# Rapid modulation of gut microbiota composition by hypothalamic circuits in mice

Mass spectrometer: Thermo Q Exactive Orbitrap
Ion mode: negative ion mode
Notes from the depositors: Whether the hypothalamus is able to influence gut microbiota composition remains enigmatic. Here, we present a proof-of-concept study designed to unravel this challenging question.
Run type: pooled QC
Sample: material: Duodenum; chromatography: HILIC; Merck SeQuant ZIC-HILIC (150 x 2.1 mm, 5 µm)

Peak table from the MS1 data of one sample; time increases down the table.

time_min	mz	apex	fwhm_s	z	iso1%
14.37	142.9979	3.8e4	52	-	-
14.37	207.9191	3.8e4	36	-	-
14.37	181.9387	2.4e4	22	-	-
14.43	129.9770	3.4e5	52	-	-
14.43	338.1834	2.1e5	13	-	-
14.43	180.9739	1.5e5	55	-	-
14.43	164.9485	5.3e4	32	-	-
14.43	107.9951	4.9e4	42	-	-
14.43	162.0784	3.1e4	45	-	-
14.48	182.9809	1.1e5	52	-	-
14.48	90.9902	8.9e4	45	-	-
14.48	90.9844	4.2e4	19	-	-
14.54	91.0281	3.9e5	19	-	-
14.54	133.0103	1.2e5	48	-	-
14.54	78.9579	6.2e4	16	-	-
14.54	312.0253	3.8e4	29	-	-
14.59	228.0742	1.5e5	13	-	-
14.59	91.0138	1.3e5	106	-	-
14.59	229.0620	8.0e4	19	-	-
14.59	149.0480	5.1e4	51	-	-
14.59	670.8156	4.6e4	13	-	-
14.64	411.1303	8.4e5	19	1	15
14.64	218.0359	2.9e5	29	-	-
14.64	594.1962	1.9e5	16	-	-
14.64	274.0694	1.9e5	13	-	-
14.64	122.9866	1.8e5	16	-	-
14.64	479.1178	1.1e5	22	-	-
14.64	220.0330	8.2e4	29	-	-
14.64	78.9585	7.7e4	19	-	-
14.64	118.0061	3.8e4	39	-	-
14.64	272.0901	3.7e4	32	-	-
14.64	168.0342	3.3e4	16	-	-
14.69	317.0102	2.5e5	22	-	-
14.69	133.0215	1.2e5	22	-	-
14.69	280.0355	9.9e4	32	-	-
14.69	306.0414	5.9e4	29	-	-
14.69	78.9593	5.3e4	13	-	-
14.69	373.9948	5.0e4	32	-	-
14.69	312.9290	4.8e4	41	-	-
14.69	662.1846	4.4e4	19	-	-
